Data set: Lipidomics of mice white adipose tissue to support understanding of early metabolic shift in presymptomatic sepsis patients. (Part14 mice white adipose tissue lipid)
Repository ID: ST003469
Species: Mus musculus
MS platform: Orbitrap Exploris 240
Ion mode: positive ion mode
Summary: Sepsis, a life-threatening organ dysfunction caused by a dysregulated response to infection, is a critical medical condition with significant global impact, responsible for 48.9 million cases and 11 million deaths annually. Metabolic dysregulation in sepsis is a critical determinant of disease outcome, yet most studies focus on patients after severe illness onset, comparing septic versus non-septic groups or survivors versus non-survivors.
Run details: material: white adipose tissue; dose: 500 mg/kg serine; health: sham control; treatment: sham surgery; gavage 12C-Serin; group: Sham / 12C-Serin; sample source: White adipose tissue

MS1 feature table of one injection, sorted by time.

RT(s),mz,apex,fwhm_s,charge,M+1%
310,728.283,8.8e5,6,1,67
311,577.217,7.2e5,5,1,53
311,563.074,5.9e5,6,1,51
311,579.105,5.7e5,6,1,55
311,535.170,6.3e6,6,1,52
311,700.253,1.2e6,6,1,63
311,854.208,8.7e5,5,1,72
311,684.455,5.0e5,5,1,42
312,552.197,3.4e6,6,1,51
312,517.160,1.1e6,6,1,54
313,982.313,7.3e5,5,1,78
314,926.249,6.2e6,5,1,88
316,707.112,1.1e6,4,1,64
316,645.476,6.9e5,7,2,85
317,714.214,1.4e6,4,1,60
317,520.436,5.1e5,6,1,36
317,728.230,5.6e5,5,-,-
319,738.304,2.0e6,5,1,65
319,745.154,5.4e6,5,1,69
319,667.177,1.0e6,6,1,65
319,1034.131,6.7e5,5,1,45
320,788.196,2.4e6,5,1,69
320,764.270,1.0e6,6,-,-
320,764.106,9.8e5,5,-,-
320,822.147,9.0e5,5,1,82
320,829.106,8.1e5,5,1,74
320,780.553,6.4e5,6,1,72
321,818.242,7.8e6,5,1,72
321,673.168,2.5e6,6,-,-
321,674.165,1.8e6,6,1,43
321,1032.132,5.1e5,5,1,81
321,462.147,2.1e6,6,1,33
322,612.200,8.2e6,6,1,56
322,730.245,1.1e6,21,-,-
322,732.244,5.1e5,9,-,-
325,819.171,5.7e5,2,-,-
326,955.242,1.4e6,7,-,-
326,930.246,9.4e5,8,-,-
326,555.176,7.8e5,70,-,-
326,726.305,3.3e6,6,1,68
326,926.249,3.0e6,9,-,-
326,697.254,1.7e6,6,-,-
326,685.259,1.1e6,5,-,-
326,656.220,6.5e5,8,-,-
326,359.029,6.5e5,7,-,-
326,611.186,5.9e5,5,-,-
326,911.275,5.7e5,8,-,-
326,973.256,5.1e5,5,-,-
327,968.261,5.1e6,6,1,92
327,940.230,3.3e6,6,1,87
327,203.086,2.6e6,5,-,-
327,578.126,2.4e6,5,-,-
327,671.145,2.0e6,6,1,60
327,268.978,1.6e6,6,-,-
327,934.129,1.2e6,7,1,88
327,655.220,9.4e5,5,-,-
327,227.451,7.6e5,5,-,-
327,240.096,6.7e5,64,-,-
327,360.363,6.0e5,75,-,-
328,371.101,6.6e6,7,1,29
328,671.167,6.3e6,5,-,-
328,712.292,6.1e6,5,1,66
328,672.165,5.2e6,6,-,-
328,445.120,5.2e6,6,1,41
328,691.172,3.9e6,6,1,56
328,672.179,3.8e6,6,1,33
328,671.182,3.5e6,6,-,-
328,577.126,3.3e6,5,-,-
328,833.297,3.0e6,5,1,57
328,579.126,1.5e6,5,-,-
328,675.199,1.4e6,6,1,69
328,954.242,1.4e6,7,-,-
328,285.010,1.4e6,5,-,-
328,711.268,1.3e6,6,-,-
328,933.127,1.3e6,7,-,-
328,429.089,1.1e6,8,-,-
328,956.243,9.8e5,7,1,73
328,225.043,7.9e5,6,-,-
328,373.081,7.5e5,5,-,-
328,308.026,7.3e5,6,-,-
328,919.149,7.2e5,6,-,-
328,415.037,5.2e5,6,-,-
328,299.062,2.6e6,6,-,-
328,805.265,2.1e6,18,1,80
328,684.454,1.9e6,6,1,58
328,684.256,1.3e6,5,-,-
328,519.138,1.2e6,6,1,40
328,610.184,1.1e6,5,-,-
328,820.281,1.0e6,8,-,-
328,696.258,8.4e5,5,-,-
328,239.095,7.8e5,5,-,-
328,281.051,5.6e5,7,-,-
329,918.151,7.0e5,7,-,-
329,611.363,5.6e5,3,-,-
330,1000.267,1.5e6,6,1,96
330,819.282,1.1e6,35,-,-
330,798.163,7.3e5,18,-,-
330,675.164,6.8e5,3,-,-
330,799.160,6.7e5,20,-,-
330,822.149,7.8e5,3,-,-
330,579.105,5.5e5,7,-,-
331,744.260,2.0e6,48,1,72
331,837.621,1.0e6,6,1,44
333,972.164,2.7e6,7,1,87
333,1028.227,1.2e6,7,1,93
333,1034.798,7.4e5,6,1,80
333,1001.196,6.3e5,6,1,81
333,1000.195,6.0e5,8,-,-
333,731.246,5.2e5,10,-,-
334,517.903,3.9e6,6,2,61
335,741.195,3.8e6,6,1,68
335,832.295,2.8e6,14,-,-
335,727.143,1.3e6,5,1,63
335,818.242,8.0e6,6,1,77
335,804.227,6.6e6,5,1,77
335,767.135,6.3e6,5,1,76
335,783.110,5.6e6,5,1,69
335,745.154,5.1e6,5,1,76
335,797.162,1.0e6,18,-,-
335,781.187,8.4e5,10,1,71
336,788.197,9.6e5,5,1,71
337,896.166,8.0e5,12,-,-
337,897.166,7.4e5,9,1,82
339,926.251,3.5e6,7,1,78
340,788.269,5.3e6,6,1,71
341,759.204,7.9e5,5,-,-
341,761.205,5.0e5,5,-,-
341,672.165,1.4e6,12,1,54
341,505.086,5.2e5,7,1,40
341,939.213,5.1e5,8,-,-
342,933.127,2.5e6,7,-,-
342,934.127,2.5e6,7,1,88
342,640.232,7.3e5,7,1,63
343,940.228,8.2e6,7,1,86
343,968.260,7.7e6,8,1,97
343,954.243,4.1e6,6,1,86
343,877.160,2.9e6,5,1,74
343,918.148,2.1e6,7,1,92
343,917.150,2.0e6,7,-,-
343,1000.268,1.1e6,7,-,-
343,1001.268,1.3e6,6,1,65
343,938.213,5.2e5,7,-,-
343,830.569,5.1e5,12,-,-
346,754.561,1.7e6,5,1,47
346,300.145,5.0e5,38,-,-
347,728.230,1.8e6,7,-,-
347,671.156,1.6e6,8,-,-
347,698.500,1.4e6,6,1,55
347,225.043,7.5e5,5,-,-
347,203.081,5.7e5,13,-,-
347,782.187,5.4e5,4,-,-
347,762.508,5.2e5,6,-,-
347,857.129,1.8e6,6,-,-
347,822.147,1.7e6,6,1,72
347,299.062,1.5e6,15,1,23
347,729.230,1.4e6,7,1,53
347,841.153,9.0e5,5,-,-
348,714.214,8.2e6,6,1,56
348,878.250,1.7e6,5,1,65
348,203.086,1.0e6,13,-,-
348,744.196,8.3e5,5,-,-
348,988.214,7.2e5,6,1,69
348,373.081,5.4e5,5,-,-
348,712.199,5.1e5,5,1,66
348,864.231,5.0e6,5,-,-
348,202.078,4.8e6,14,-,-
348,865.232,4.7e6,5,1,64
348,801.161,3.5e6,5,1,68
348,669.156,2.2e6,9,1,65
348,718.212,9.1e5,6,-,-
348,689.259,7.3e5,3,-,-
348,268.978,6.2e5,5,-,-
349,858.130,1.4e6,6,-,-
349,859.129,1.4e6,5,1,67
349,707.112,9.4e5,8,1,60
349,842.153,9.4e5,5,1,83
349,986.216,6.6e5,9,-,-
349,987.215,6.6e5,7,-,-
350,730.536,6.3e5,7,-,-
350,224.128,9.7e5,75,-,-
352,877.160,2.5e6,6,1,83
352,850.251,2.0e6,7,1,86
352,910.219,1.7e6,12,-,-
352,938.211,1.6e6,4,-,-
352,911.219,1.6e6,9,-,-
352,939.211,1.5e6,5,-,-
352,926.208,7.2e5,3,1,62
352,525.047,7.0e5,7,3,83
352,700.196,6.3e5,10,-,-
352,788.067,5.4e5,3,-,-
352,954.244,5.9e6,6,1,76
352,787.066,6.1e5,6,2,104
353,933.127,3.3e6,7,1,78
353,788.269,2.9e6,7,1,66
353,917.150,2.6e6,7,1,91
354,355.070,3.0e6,7,1,27
354,627.148,1.5e6,6,-,-
354,627.161,1.1e6,6,-,-
354,429.089,6.5e5,7,-,-
355,647.144,2.5e6,6,1,59
